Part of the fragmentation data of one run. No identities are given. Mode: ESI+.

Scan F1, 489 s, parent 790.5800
144.0987; 8% | 184.0731; 52% | 185.0773; 19% | 236.1497; 10% | 363.2519; 11% | 480.3831; 9% | 498.3825; 38% | 499.3869; 14% | 510.3483; 13% | 528.3593; 15% | 772.5599; 21% | 774.5798; 18% | 788.5757; 10% | 790.5861; 100%.

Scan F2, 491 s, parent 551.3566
121.0660; 12% | 139.0773; 27% | 140.0862; 12% | 167.0720; 82% | 168.0736; 8% | 185.0833; 74% | 186.0863; 16% | 267.0884; 7% | 379.2130; 38% | 439.2309; 22% | 491.3337; 40% | 492.3455; 14% | 549.3465; 12% | 551.3539; 100%.

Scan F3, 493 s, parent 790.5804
184.0751; 100% | 236.1496; 19% | 480.3642; 11% | 498.3892; 33% | 499.3793; 17% | 510.3379; 16% | 528.3597; 29% | 529.3735; 12% | 690.4861; 8% | 704.5256; 9% | 758.5963; 19% | 772.5661; 12% | 774.6078; 10% | 790.5823; 85%.

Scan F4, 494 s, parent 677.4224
111.1195; 19% | 151.1100; 18% | 184.0751; 25% | 247.1493; 18% | 265.1407; 21% | 293.1472; 18% | 445.2477; 27% | 505.2840; 35% | 577.5062; 18% | 617.3763; 25% | 617.4050; 34% | 675.4487; 19% | 675.5027; 23% | 677.4258; 100%.

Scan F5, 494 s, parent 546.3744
150.0660; 9% | 155.0722; 10% | 183.0658; 28% | 360.1869; 10% | 425.1298; 10% | 432.2285; 11% | 432.2696; 10% | 434.2438; 24% | 479.9694; 9% | 490.3140; 15% | 543.4279; 11% | 544.3620; 51% | 544.4435; 11% | 546.3822; 100%.

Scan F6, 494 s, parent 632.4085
162.1494; 18% | 200.0935; 14% | 207.1334; 15% | 234.1423; 16% | 280.1555; 20% | 290.1516; 19% | 308.1521; 16% | 372.2314; 15% | 460.2643; 18% | 517.3264; 16% | 520.3847; 14% | 572.3842; 32% | 630.3929; 17% | 632.4079; 100%.

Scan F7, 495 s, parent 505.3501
176.0341; 12% | 195.1061; 24% | 241.1389; 11% | 281.0929; 11% | 333.1775; 12% | 334.2641; 11% | 337.1897; 10% | 389.2548; 11% | 391.2149; 19% | 393.2013; 17% | 393.2285; 27% | 394.2375; 10% | 503.3320; 38% | 505.3514; 100%.

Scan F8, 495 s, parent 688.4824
117.0988; 61% | 233.1755; 82% | 389.2450; 69% | 404.2360; 54% | 445.2770; 57% | 447.2882; 64% | 493.3816; 55% | 505.3346; 93% | 549.4891; 100% | 550.4951; 65% | 597.3806; 73% | 621.4286; 63% | 685.4681; 54% | 686.4542; 86%.

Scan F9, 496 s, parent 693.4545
189.1103; 2% | 211.0923; 16% | 227.1210; 5% | 391.1904; 3% | 437.2140; 9% | 483.3746; 5% | 505.3483; 23% | 506.3531; 6% | 549.4928; 5% | 550.4768; 3% | 690.4933; 3% | 691.3032; 2% | 691.5036; 31% | 693.4463; 100%.

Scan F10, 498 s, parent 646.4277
207.1421; 4% | 234.1519; 12% | 262.1467; 7% | 278.1336; 4% | 280.1576; 24% | 281.1606; 5% | 302.1531; 3% | 391.2256; 4% | 474.2848; 11% | 475.2902; 4% | 534.3116; 9% | 586.4127; 23% | 587.4212; 4% | 646.4363; 100%.

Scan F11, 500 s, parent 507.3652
155.1076; 7% | 167.0622; 8% | 173.1460; 8% | 195.1052; 18% | 219.0678; 7% | 229.1398; 6% | 237.2174; 7% | 249.1100; 6% | 257.2384; 8% | 371.7940; 7% | 379.3046; 10% | 505.2757; 8% | 505.3467; 8% | 507.3646; 100%.

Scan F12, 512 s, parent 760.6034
123.1220; 7% | 184.0766; 75% | 185.0759; 6% | 236.1558; 17% | 480.3699; 15% | 496.3677; 14% | 498.3840; 74% | 499.3910; 28% | 575.5057; 23% | 576.5040; 11% | 577.4924; 6% | 577.5200; 7% | 758.5972; 28% | 760.6115; 100%.

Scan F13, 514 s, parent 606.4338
149.0926; 13% | 189.1228; 12% | 190.1234; 12% | 217.1232; 33% | 235.1289; 33% | 258.1469; 42% | 276.1593; 100% | 277.1572; 21% | 322.1672; 44% | 336.1733; 31% | 336.2010; 23% | 364.1750; 13% | 434.2973; 25% | 494.3183; 16%.

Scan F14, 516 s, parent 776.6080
184.0411; 11% | 184.0726; 100% | 236.1458; 20% | 496.3643; 35% | 497.3686; 12% | 498.3644; 26% | 499.3753; 8% | 758.3900; 11% | 758.5997; 67% | 758.7021; 24% | 759.5718; 33% | 759.6256; 26% | 759.6983; 12% | 760.5817; 7%.

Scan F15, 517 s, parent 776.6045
184.0725; 100% | 185.0756; 10% | 236.1475; 11% | 480.3610; 7% | 496.3611; 30% | 497.3536; 4% | 497.3920; 6% | 498.3785; 35% | 499.3799; 11% | 758.5894; 97% | 759.5963; 49% | 760.5961; 17%.

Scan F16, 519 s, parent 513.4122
95.0858; 89% | 97.1063; 47% | 176.1043; 64% | 177.0914; 45% | 195.1351; 68% | 227.1052; 43% | 231.1387; 71% | 240.0424; 55% | 363.2466; 50% | 386.2834; 48% | 452.4579; 55% | 478.3792; 59% | 511.3759; 100% | 511.5016; 48%.

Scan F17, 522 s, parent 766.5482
184.0750; 7% | 236.1524; 21% | 456.3763; 7% | 474.3776; 44% | 475.3792; 11% | 528.3682; 11% | 590.5120; 46% | 591.5175; 11% | 592.5233; 8% | 628.4866; 11% | 748.5580; 11% | 749.5667; 10% | 750.5806; 7% | 766.5386; 100%.

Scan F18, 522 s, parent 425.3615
133.1050; 62% | 138.0896; 60% | 140.9908; 61% | 149.1390; 74% | 182.1510; 58% | 184.1742; 65% | 193.0207; 93% | 200.1489; 59% | 213.1538; 86% | 340.8941; 67% | 347.3474; 59% | 365.2571; 76% | 368.2284; 72% | 423.2878; 100%.

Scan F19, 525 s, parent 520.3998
149.0975; 21% | 163.1139; 8% | 181.1224; 7% | 190.1253; 20% | 191.1054; 35% | 209.1210; 14% | 232.1354; 10% | 233.1388; 8% | 250.1447; 100% | 251.1476; 25% | 278.1360; 22% | 296.1500; 32% | 408.2761; 16% | 520.3985; 17%.

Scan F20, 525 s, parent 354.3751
109.0959; 8% | 127.1175; 10% | 182.1919; 7% | 271.2812; 4% | 284.2817; 11% | 284.3115; 8% | 312.3359; 5% | 348.8133; 5% | 354.3772; 100%.

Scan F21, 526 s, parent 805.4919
107.0494; 9% | 163.1110; 17% | 415.1745; 91% | 416.1773; 34% | 471.2367; 83% | 472.2395; 27% | 527.2990; 100% | 528.2988; 22% | 563.2252; 30% | 619.2927; 14% | 620.2919; 8% | 675.3459; 12% | 731.4062; 14% | 732.4437; 7%.

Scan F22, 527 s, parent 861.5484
267.1281; 14% | 415.1783; 100% | 416.1764; 21% | 471.2387; 91% | 472.2419; 38% | 527.2992; 93% | 528.3012; 30% | 563.2319; 23% | 564.2294; 10% | 581.2408; 20% | 619.2910; 16% | 675.3549; 14% | 731.4088; 21% | 861.5559; 14%.

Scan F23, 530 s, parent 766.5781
184.0785; 28% | 236.1492; 22% | 474.3749; 35% | 475.3741; 26% | 528.3515; 18% | 628.4727; 20% | 661.4854; 23% | 734.5806; 15% | 748.5657; 31% | 749.5779; 21% | 750.5779; 20% | 751.5625; 13% | 764.6288; 14% | 766.5745; 100%.

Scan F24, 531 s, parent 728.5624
136.1221; 20% | 184.0703; 95% | 236.1427; 32% | 247.2381; 22% | 259.2502; 21% | 276.2649; 100% | 277.2737; 30% | 307.9991; 21% | 339.2933; 20% | 366.1866; 26% | 368.3176; 36% | 498.3860; 23% | 530.5059; 50% | 591.5209; 37%.

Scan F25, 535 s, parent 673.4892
106.0744; 49% | 129.0501; 41% | 167.1205; 40% | 230.1407; 39% | 261.2200; 39% | 263.2347; 67% | 417.2433; 38% | 541.1378; 39% | 573.4815; 61% | 575.4899; 100% | 577.4733; 38% | 583.3903; 41% | 583.4177; 44% | 670.4847; 37%.

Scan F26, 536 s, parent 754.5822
96.0870; 20% | 162.1265; 32% | 184.0729; 45% | 239.0828; 20% | 276.2771; 100% | 474.3754; 20% | 496.3890; 27% | 579.5190; 22% | 602.4620; 27% | 670.4955; 24% | 723.5997; 19% | 733.6202; 37% | 734.6246; 24% | 751.6290; 26%.

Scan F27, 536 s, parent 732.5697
138.0194; 21% | 236.1499; 81% | 265.2516; 23% | 454.3669; 25% | 470.3492; 35% | 472.3700; 69% | 473.3655; 25% | 474.3848; 99% | 498.3819; 100% | 589.5168; 21% | 591.5367; 43% | 604.4601; 21% | 730.4964; 52% | 732.5805; 87%.

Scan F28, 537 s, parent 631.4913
139.1102; 13% | 143.0740; 14% | 159.1247; 14% | 177.1014; 14% | 253.1669; 16% | 270.0814; 14% | 275.2416; 17% | 319.2330; 28% | 337.2697; 18% | 363.2409; 15% | 517.3743; 22% | 629.4799; 100% | 629.5173; 62% | 631.4954; 14%.

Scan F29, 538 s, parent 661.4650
109.1002; 29% | 130.0488; 29% | 187.1521; 24% | 195.0924; 35% | 292.1833; 30% | 345.1685; 31% | 394.2228; 25% | 405.2136; 63% | 467.3533; 31% | 468.3637; 28% | 489.3462; 100% | 490.3225; 35% | 490.3652; 34% | 563.4844; 27%.

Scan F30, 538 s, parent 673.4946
97.1066; 25% | 123.1191; 21% | 155.0115; 24% | 173.1365; 23% | 261.2251; 21% | 314.2702; 19% | 314.2861; 19% | 317.2507; 27% | 543.3719; 19% | 573.4945; 21% | 574.5035; 31% | 575.5037; 100% | 583.4213; 20% | 671.4743; 31%.

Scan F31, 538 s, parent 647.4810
131.0872; 15% | 173.0706; 15% | 270.1737; 21% | 313.2688; 38% | 333.2034; 22% | 335.1649; 20% | 335.2248; 18% | 407.3292; 18% | 507.3667; 21% | 538.3179; 26% | 558.3903; 17% | 589.4013; 16% | 645.4709; 43% | 647.4797; 100%.

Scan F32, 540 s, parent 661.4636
155.1071; 9% | 175.0897; 6% | 195.0965; 18% | 242.1293; 5% | 385.1379; 5% | 405.1547; 6% | 405.2271; 27% | 406.2201; 5% | 467.3676; 8% | 489.3504; 21% | 490.3492; 8% | 657.4728; 5% | 658.4824; 5% | 661.4614; 100%.

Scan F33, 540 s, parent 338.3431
100.1080; 38% | 107.0916; 46% | 111.1188; 49% | 114.0907; 40% | 130.1208; 33% | 135.1157; 81% | 157.0138; 30% | 161.1316; 33% | 167.9922; 32% | 185.1715; 27% | 205.1987; 34% | 256.2600; 84% | 257.2486; 35% | 336.2639; 100%.

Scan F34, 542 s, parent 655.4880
179.1791; 61% | 191.1431; 66% | 217.1488; 80% | 259.1186; 63% | 314.2833; 69% | 319.2159; 100% | 335.2428; 56% | 337.2588; 64% | 339.2904; 63% | 381.2310; 67% | 397.3419; 65% | 439.1847; 60% | 494.3297; 60% | 553.4451; 52%.

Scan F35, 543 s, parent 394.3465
134.0997; 16% | 135.1033; 1% | 268.1832; 2% | 322.2561; 4% | 323.2689; 3% | 394.3512; 100%.

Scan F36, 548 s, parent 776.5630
236.1472; 1% | 346.2703; 1% | 493.3974; 1% | 496.3254; 1% | 496.3583; 1% | 497.3618; 1% | 498.3742; 4% | 499.3784; 1% | 506.3208; 1% | 512.3589; 1% | 758.6010; 5% | 759.5966; 3% | 774.5907; 6% | 776.5652; 100%.

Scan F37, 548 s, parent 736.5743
184.0757; 13% | 236.1506; 31% | 276.2698; 80% | 277.2709; 24% | 472.3677; 46% | 474.3836; 60% | 479.3619; 14% | 480.3654; 13% | 498.3886; 39% | 499.3813; 14% | 510.5225; 14% | 538.4965; 21% | 539.4988; 13% | 734.5981; 100%.

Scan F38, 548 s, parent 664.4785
278.1404; 27% | 279.1686; 16% | 306.1339; 16% | 316.1850; 25% | 324.1338; 23% | 380.2013; 40% | 381.2049; 16% | 440.2232; 24% | 510.3340; 17% | 550.3884; 25% | 552.3484; 100% | 552.4157; 19% | 553.3264; 28% | 662.4798; 31%.

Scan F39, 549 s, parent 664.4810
96.0896; 21% | 180.0655; 17% | 216.1324; 19% | 242.1172; 26% | 242.1735; 17% | 303.2334; 15% | 384.1567; 20% | 440.2341; 33% | 493.3230; 16% | 526.3500; 19% | 550.3525; 16% | 552.3715; 27% | 662.4945; 41% | 664.4730; 100%.

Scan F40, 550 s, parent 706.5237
109.1190; 13% | 236.1538; 13% | 262.1422; 17% | 306.1377; 22% | 436.2658; 19% | 446.3631; 21% | 470.3514; 18% | 474.4059; 13% | 482.2783; 30% | 550.4207; 16% | 563.5065; 56% | 564.5064; 33% | 594.4030; 90% | 706.5250; 100%.

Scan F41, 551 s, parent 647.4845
138.0263; 12% | 177.0893; 100% | 178.0888; 14% | 193.1224; 12% | 194.1256; 11% | 265.1837; 22% | 309.2097; 21% | 407.2675; 12% | 507.3737; 13% | 559.3961; 89% | 560.4012; 25% | 629.4800; 11% | 630.4826; 11% | 647.4927; 29%.

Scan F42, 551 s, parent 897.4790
107.0502; 37% | 108.0585; 17% | 163.1240; 34% | 205.1206; 16% | 217.1035; 22% | 563.2359; 100% | 563.3683; 15% | 564.2292; 28% | 619.2930; 86% | 675.3525; 76% | 676.3622; 25% | 711.2766; 16% | 712.2980; 23% | 815.0428; 14%.

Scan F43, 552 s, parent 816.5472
184.0682; 23% | 242.1626; 24% | 293.1721; 63% | 362.1678; 24% | 491.3039; 21% | 535.2908; 63% | 537.3568; 26% | 639.5058; 24% | 704.4259; 21% | 756.5030; 27% | 756.5577; 26% | 757.5624; 21% | 814.5645; 100% | 814.9752; 26%.

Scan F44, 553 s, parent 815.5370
135.1195; 7% | 184.0757; 10% | 359.2673; 5% | 362.1608; 8% | 363.1789; 6% | 535.2850; 23% | 536.2859; 8% | 559.3946; 5% | 640.4982; 5% | 642.3902; 5% | 756.5293; 8% | 756.5703; 10% | 757.5457; 6% | 815.5364; 100%.

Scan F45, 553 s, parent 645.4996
177.0937; 100% | 178.0942; 14% | 190.1293; 8% | 193.1257; 21% | 223.1323; 10% | 265.1660; 13% | 266.1753; 9% | 286.1519; 18% | 309.2093; 12% | 337.2423; 30% | 378.2299; 14% | 406.2353; 12% | 469.3494; 8% | 559.4001; 17%.

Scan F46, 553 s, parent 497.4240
135.1238; 77% | 145.0533; 71% | 151.1106; 100% | 155.0241; 41% | 205.1084; 78% | 240.2274; 48% | 272.2173; 94% | 308.3018; 46% | 310.0620; 45% | 318.7978; 71% | 325.0607; 81% | 382.8105; 49% | 385.8419; 61% | 495.2646; 77%.

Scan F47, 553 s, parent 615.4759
151.0795; 6% | 169.0522; 14% | 177.0912; 100% | 178.0952; 11% | 193.1225; 45% | 195.0676; 18% | 209.1565; 5% | 223.0652; 16% | 241.0728; 15% | 242.0741; 4% | 309.2037; 15% | 325.2383; 5% | 337.2389; 33% | 469.3540; 11%.

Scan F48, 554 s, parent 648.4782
177.0872; 43% | 190.1216; 31% | 193.1199; 26% | 217.1246; 20% | 226.1251; 17% | 286.1433; 100% | 304.1491; 29% | 322.1647; 20% | 378.2264; 40% | 379.2240; 21% | 406.2211; 35% | 536.3427; 14% | 559.3990; 22% | 648.4831; 64%.

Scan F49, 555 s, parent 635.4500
109.0974; 6% | 117.0616; 5% | 179.1829; 6% | 372.9504; 5% | 409.1827; 16% | 413.3405; 5% | 521.3094; 23% | 522.3088; 13% | 523.3292; 33% | 524.3301; 14% | 632.5228; 6% | 633.4378; 56% | 633.5275; 13% | 635.4518; 100%.

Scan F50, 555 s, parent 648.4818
190.1256; 65% | 276.1645; 17% | 286.1449; 100% | 287.1470; 23% | 304.1548; 57% | 322.1710; 59% | 323.1665; 14% | 350.1637; 29% | 378.2284; 74% | 379.2390; 24% | 406.2267; 41% | 424.2313; 14% | 434.2885; 22% | 648.4855; 30%.

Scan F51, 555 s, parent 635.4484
109.1005; 8% | 151.1159; 7% | 170.0953; 6% | 339.2846; 6% | 409.1814; 19% | 411.2167; 10% | 521.3061; 15% | 522.3101; 14% | 523.3275; 20% | 537.4435; 6% | 632.4976; 14% | 632.5526; 7% | 633.4341; 99% | 635.4501; 100%.

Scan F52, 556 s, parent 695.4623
95.0906; 27% | 109.1024; 27% | 120.9698; 14% | 155.0156; 14% | 165.1648; 14% | 167.0640; 14% | 278.1331; 20% | 433.2335; 27% | 575.4940; 70% | 576.4861; 17% | 577.5321; 16% | 597.4799; 100% | 598.4807; 28% | 695.4531; 17%.

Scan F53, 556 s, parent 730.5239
209.0886; 7% | 210.0780; 7% | 211.0687; 7% | 228.0836; 7% | 470.3563; 10% | 472.3590; 12% | 554.3796; 8% | 575.5013; 7% | 589.5217; 8% | 618.3932; 8% | 618.4232; 7% | 619.3882; 8% | 728.5016; 15% | 730.5203; 100%.

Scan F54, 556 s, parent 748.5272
121.1043; 6% | 200.0911; 9% | 228.0932; 9% | 340.2149; 13% | 577.5035; 7% | 605.5433; 9% | 636.4097; 12% | 666.5286; 10% | 688.5125; 23% | 689.5143; 18% | 690.5247; 7% | 732.5773; 16% | 746.6071; 8% | 748.5244; 100%.

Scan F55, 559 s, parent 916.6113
225.2152; 8% | 255.1214; 8% | 275.1909; 11% | 296.1651; 9% | 378.1875; 21% | 591.4875; 9% | 631.5082; 8% | 856.6097; 14% | 856.7145; 10% | 859.5660; 10% | 912.6364; 8% | 913.6623; 9% | 914.5808; 14% | 916.6236; 100%.

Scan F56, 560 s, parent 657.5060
109.1013; 6% | 195.0670; 5% | 231.2050; 5% | 239.0922; 13% | 261.2162; 4% | 266.2436; 5% | 317.2361; 5% | 319.2415; 6% | 320.2154; 5% | 339.2830; 10% | 375.2537; 6% | 466.8115; 5% | 655.4887; 29% | 657.5133; 100%.

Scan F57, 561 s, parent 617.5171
137.1373; 32% | 159.1187; 41% | 163.1531; 33% | 243.2296; 27% | 261.2304; 53% | 263.2398; 45% | 289.9400; 32% | 393.9715; 31% | 455.9821; 46% | 477.9847; 38% | 540.0148; 100% | 544.4858; 27% | 558.0068; 30% | 600.5040; 30%.

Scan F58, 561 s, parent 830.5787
277.1076; 9% | 288.1673; 8% | 332.1460; 6% | 334.1613; 19% | 335.1707; 6% | 352.1817; 6% | 353.1707; 5% | 658.4393; 9% | 710.5266; 7% | 770.5664; 14% | 771.5636; 9% | 828.5634; 8% | 828.5978; 9% | 830.5814; 100%.

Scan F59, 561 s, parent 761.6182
113.0919; 10% | 184.0705; 13% | 236.1518; 19% | 239.0911; 11% | 480.3622; 26% | 496.3674; 10% | 498.3751; 100% | 499.3749; 45% | 500.3768; 10% | 590.4940; 10% | 758.5912; 18% | 759.5092; 10% | 759.5920; 17% | 761.6077; 92%.

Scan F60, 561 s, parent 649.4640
190.1281; 7% | 211.0598; 6% | 213.0758; 14% | 229.0655; 6% | 240.1360; 6% | 286.1489; 9% | 304.1512; 10% | 378.2732; 5% | 425.2068; 7% | 535.3205; 7% | 537.3349; 19% | 538.3448; 8% | 647.4442; 29% | 649.4636; 100%.

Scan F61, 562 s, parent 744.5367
125.0736; 7% | 138.1378; 6% | 183.1322; 6% | 221.0852; 9% | 279.2655; 6% | 415.0582; 9% | 474.3808; 6% | 520.2831; 10% | 605.5632; 8% | 630.3900; 11% | 631.3857; 6% | 632.4097; 14% | 742.5216; 20% | 744.5419; 100%.

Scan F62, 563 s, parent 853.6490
172.1050; 20% | 208.1200; 24% | 270.1405; 29% | 333.6595; 23% | 334.1656; 100% | 351.8030; 23% | 352.1718; 36% | 353.1799; 24% | 381.2479; 20% | 496.3560; 23% | 549.4909; 25% | 624.5065; 22% | 849.7697; 20% | 853.6578; 41%.

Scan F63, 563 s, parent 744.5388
165.1624; 5% | 171.1080; 6% | 231.1831; 7% | 306.1624; 5% | 308.1403; 6% | 416.2563; 5% | 467.3828; 6% | 572.3944; 6% | 632.3976; 10% | 684.5029; 14% | 685.5178; 9% | 742.5010; 12% | 742.5250; 12% | 744.5361; 100%.

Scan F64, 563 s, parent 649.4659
195.0708; 9% | 204.1354; 5% | 213.0762; 22% | 286.1434; 5% | 294.1288; 8% | 407.1959; 5% | 477.3321; 8% | 535.3256; 9% | 536.3255; 4% | 537.3358; 21% | 538.3416; 5% | 589.4283; 16% | 647.4426; 30% | 649.4614; 100%.

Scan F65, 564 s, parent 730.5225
124.0959; 14% | 152.0884; 13% | 207.1036; 13% | 210.0732; 14% | 222.1611; 18% | 249.1388; 14% | 294.1329; 64% | 312.1490; 16% | 350.1920; 16% | 477.3180; 32% | 554.4122; 14% | 575.5096; 23% | 643.4774; 13% | 730.5223; 100%.

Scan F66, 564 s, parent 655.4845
115.0857; 8% | 175.0043; 9% | 179.0552; 9% | 181.0923; 7% | 193.0529; 11% | 222.0772; 8% | 292.1858; 10% | 309.1404; 8% | 309.2341; 10% | 319.2224; 14% | 337.2667; 9% | 351.2447; 8% | 477.3134; 14% | 655.4866; 100%.

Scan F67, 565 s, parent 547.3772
174.1351; 6% | 175.1164; 12% | 185.9152; 7% | 239.2491; 12% | 259.2434; 7% | 263.2730; 13% | 268.1235; 13% | 432.2801; 12% | 433.3070; 100% | 434.3175; 24% | 486.4074; 7% | 489.4225; 8% | 496.4839; 11% | 547.3731; 13%.

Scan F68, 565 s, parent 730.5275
96.0748; 30% | 187.0997; 30% | 191.1790; 40% | 194.1283; 37% | 209.1375; 40% | 249.2280; 31% | 250.1409; 100% | 251.2279; 33% | 293.1738; 70% | 472.3531; 32% | 575.4913; 36% | 590.5204; 34% | 591.4926; 53% | 728.6396; 31%.

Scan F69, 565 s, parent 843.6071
109.0919; 28% | 151.1005; 37% | 166.0994; 23% | 217.1027; 100% | 218.1147; 33% | 278.2158; 27% | 291.2011; 30% | 675.5067; 32% | 755.5024; 24% | 757.4622; 26% | 783.5767; 56% | 785.5905; 30% | 841.1825; 30% | 841.5898; 28%.

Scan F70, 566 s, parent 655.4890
162.0797; 7% | 211.1383; 7% | 240.1896; 8% | 282.2032; 5% | 293.1420; 8% | 309.2035; 6% | 317.2080; 22% | 318.2072; 6% | 373.2311; 10% | 375.3032; 7% | 397.3184; 7% | 477.3132; 11% | 653.5255; 6% | 655.4943; 100%.

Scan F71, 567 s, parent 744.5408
262.1390; 6% | 280.1484; 3% | 290.1380; 10% | 305.1672; 4% | 308.1470; 15% | 572.3846; 15% | 573.3928; 4% | 632.3964; 7% | 633.4131; 6% | 684.5096; 22% | 685.5120; 9% | 686.5240; 3% | 742.5206; 10% | 744.5326; 100%.

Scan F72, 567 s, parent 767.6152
216.9919; 20% | 236.1485; 31% | 237.1069; 19% | 244.1308; 24% | 290.0922; 22% | 308.1470; 77% | 474.3784; 100% | 509.2628; 35% | 510.2668; 43% | 661.4869; 20% | 735.6024; 37% | 750.5864; 27% | 765.5082; 87% | 765.5648; 33%.

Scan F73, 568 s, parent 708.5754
95.0893; 13% | 236.1471; 34% | 446.3388; 40% | 474.3885; 46% | 475.3906; 12% | 498.3887; 18% | 563.4984; 16% | 594.4002; 14% | 595.4021; 18% | 595.4604; 21% | 611.4673; 15% | 706.5174; 50% | 706.6552; 12% | 708.5818; 100%.

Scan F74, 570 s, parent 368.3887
109.0687; 72% | 117.1112; 40% | 130.1243; 43% | 165.9789; 49% | 176.0541; 33% | 219.2159; 58% | 234.1214; 46% | 242.2551; 38% | 284.2982; 100% | 285.3019; 75% | 298.3383; 29% | 312.3183; 30% | 349.2003; 45% | 366.3779; 48%.

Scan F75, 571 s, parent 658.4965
320.1114; 4% | 432.2361; 10% | 434.2478; 12% | 501.3664; 2% | 544.3576; 12% | 545.3571; 5% | 546.3746; 20% | 547.3777; 7% | 548.3696; 3% | 549.3845; 3% | 655.4841; 3% | 656.4175; 3% | 656.4857; 52% | 658.4991; 100%.

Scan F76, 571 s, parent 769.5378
109.1067; 7% | 123.1210; 8% | 239.2387; 10% | 263.2420; 12% | 308.1523; 8% | 309.1523; 10% | 313.2739; 100% | 314.2779; 26% | 337.2755; 83% | 338.2751; 11% | 474.3802; 9% | 575.5002; 37% | 576.5073; 17% | 767.5823; 14%.

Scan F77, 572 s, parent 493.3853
185.9900; 5% | 223.1307; 6% | 269.1375; 39% | 269.1927; 5% | 270.1515; 12% | 274.7974; 7% | 291.8052; 5% | 296.8055; 6% | 318.7932; 7% | 377.3268; 5% | 381.2664; 100% | 382.2668; 13% | 491.3579; 5% | 493.3924; 99%.

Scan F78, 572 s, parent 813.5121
211.0587; 9% | 301.2248; 9% | 325.2268; 8% | 332.3326; 8% | 441.2332; 9% | 532.4280; 9% | 533.2759; 17% | 533.4197; 9% | 550.5153; 10% | 557.2662; 33% | 558.2701; 7% | 628.4937; 8% | 811.5442; 8% | 813.5156; 100%.

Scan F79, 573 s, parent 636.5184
150.0945; 10% | 163.1121; 10% | 165.1275; 7% | 190.1254; 30% | 192.1407; 15% | 193.1483; 7% | 218.1175; 13% | 236.1326; 13% | 262.1091; 7% | 264.1224; 100% | 265.1271; 15% | 280.1203; 6% | 282.1374; 11% | 633.5018; 7%.

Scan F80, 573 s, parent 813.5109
104.9910; 10% | 161.0199; 11% | 169.0934; 11% | 238.0766; 10% | 239.0950; 9% | 303.3100; 10% | 313.2734; 9% | 501.1164; 9% | 537.2775; 10% | 557.2772; 16% | 660.5182; 26% | 727.5190; 9% | 755.4685; 10% | 813.5137; 100%.

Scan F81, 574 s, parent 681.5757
163.1133; 15% | 165.1288; 13% | 192.1413; 27% | 221.0534; 11% | 252.2722; 14% | 252.3134; 12% | 264.1238; 100% | 265.1326; 16% | 282.2800; 15% | 309.2733; 12% | 322.2376; 13% | 441.0238; 12% | 615.5969; 10% | 666.6320; 12%.

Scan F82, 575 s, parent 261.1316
138.1022; 92% | 161.1206; 100% | 163.0784; 68% | 164.1043; 65% | 174.0991; 25% | 183.9997; 56% | 184.0909; 55% | 184.1166; 90% | 189.0933; 48% | 210.8631; 33% | 220.1174; 59% | 233.9090; 59% | 259.0885; 43% | 259.2760; 52%.

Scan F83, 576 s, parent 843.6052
171.0795; 10% | 184.0750; 12% | 306.1372; 10% | 339.2707; 9% | 515.3591; 11% | 649.4673; 13% | 761.5994; 14% | 762.6278; 16% | 783.6109; 33% | 784.5587; 12% | 784.6037; 19% | 841.5948; 13% | 841.6378; 10% | 843.6058; 100%.

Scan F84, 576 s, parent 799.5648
119.0906; 7% | 167.0583; 7% | 249.1559; 7% | 333.2143; 11% | 342.9888; 7% | 489.3470; 7% | 543.3329; 23% | 544.3340; 11% | 605.4863; 9% | 627.4766; 7% | 633.5068; 8% | 709.4857; 7% | 797.5553; 7% | 799.5656; 100%.

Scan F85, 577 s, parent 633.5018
144.1107; 13% | 190.1209; 16% | 218.1215; 12% | 219.1744; 12% | 234.1158; 13% | 237.0755; 12% | 289.1130; 14% | 321.2350; 26% | 377.2881; 12% | 596.1122; 11% | 631.3541; 14% | 631.3924; 14% | 631.4927; 100% | 633.4965; 65%.

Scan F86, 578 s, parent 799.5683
120.9669; 7% | 157.1012; 8% | 184.0740; 7% | 333.2088; 9% | 489.3593; 10% | 490.3401; 8% | 493.3993; 10% | 521.3577; 8% | 544.3409; 7% | 627.4491; 11% | 633.4938; 8% | 710.5141; 11% | 797.6386; 8% | 799.5669; 100%.

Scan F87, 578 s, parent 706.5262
177.0853; 68% | 193.1219; 67% | 265.1725; 44% | 337.2406; 76% | 338.2459; 43% | 344.1851; 29% | 438.2985; 34% | 474.4045; 41% | 492.3431; 27% | 494.3625; 25% | 550.4598; 46% | 605.4954; 25% | 704.4799; 24% | 706.5309; 100%.

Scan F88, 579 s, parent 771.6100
137.1312; 11% | 140.1538; 9% | 195.0030; 17% | 337.2772; 9% | 474.3779; 9% | 475.3743; 9% | 489.3608; 10% | 493.3966; 11% | 512.3636; 11% | 515.3578; 11% | 517.3838; 9% | 687.5341; 16% | 750.5794; 11% | 771.6154; 100%.

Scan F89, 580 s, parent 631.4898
115.0784; 14% | 135.0801; 12% | 135.1174; 10% | 169.1612; 11% | 265.1781; 12% | 313.3231; 12% | 319.2449; 13% | 628.0998; 13% | 628.4330; 10% | 629.1066; 12% | 629.3774; 39% | 629.4330; 10% | 629.5811; 24% | 631.4803; 100%.

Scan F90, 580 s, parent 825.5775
99.0946; 16% | 113.0628; 17% | 173.0861; 17% | 217.0967; 27% | 231.1396; 16% | 317.2141; 21% | 333.2007; 18% | 460.1358; 15% | 494.3975; 17% | 543.3197; 16% | 659.4732; 17% | 659.5272; 42% | 823.5715; 20% | 825.5744; 100%.

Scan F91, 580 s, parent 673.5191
95.0890; 4% | 177.0898; 100% | 178.0870; 18% | 193.1207; 40% | 194.1284; 5% | 265.1808; 17% | 266.1817; 7% | 337.2350; 34% | 338.2362; 12% | 353.2742; 5% | 425.3257; 5% | 497.3780; 11% | 575.5017; 10% | 576.5029; 9%.

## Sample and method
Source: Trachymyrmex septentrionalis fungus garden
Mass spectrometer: maXis
Study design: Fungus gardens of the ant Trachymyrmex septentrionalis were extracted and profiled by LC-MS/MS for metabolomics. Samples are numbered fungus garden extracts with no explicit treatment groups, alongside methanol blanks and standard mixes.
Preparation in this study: Fungus garden extracted with DCM:MeOH 2:1; UPLC on Kinetex 1.7 um C18 column (50x2.1 mm) with maXis Q-TOF (Bruker) ESI MS/MS.
Method: C18 UHPLC, maXis Q-TOF ESI
Material: fungus garden
Extract: DCM:MeOH 2:1
Project: 20180213 NSF FGA metadata MassIVE
Keywords: Fungus-growing Ants, Trachymyrmex septentrionalis
Repository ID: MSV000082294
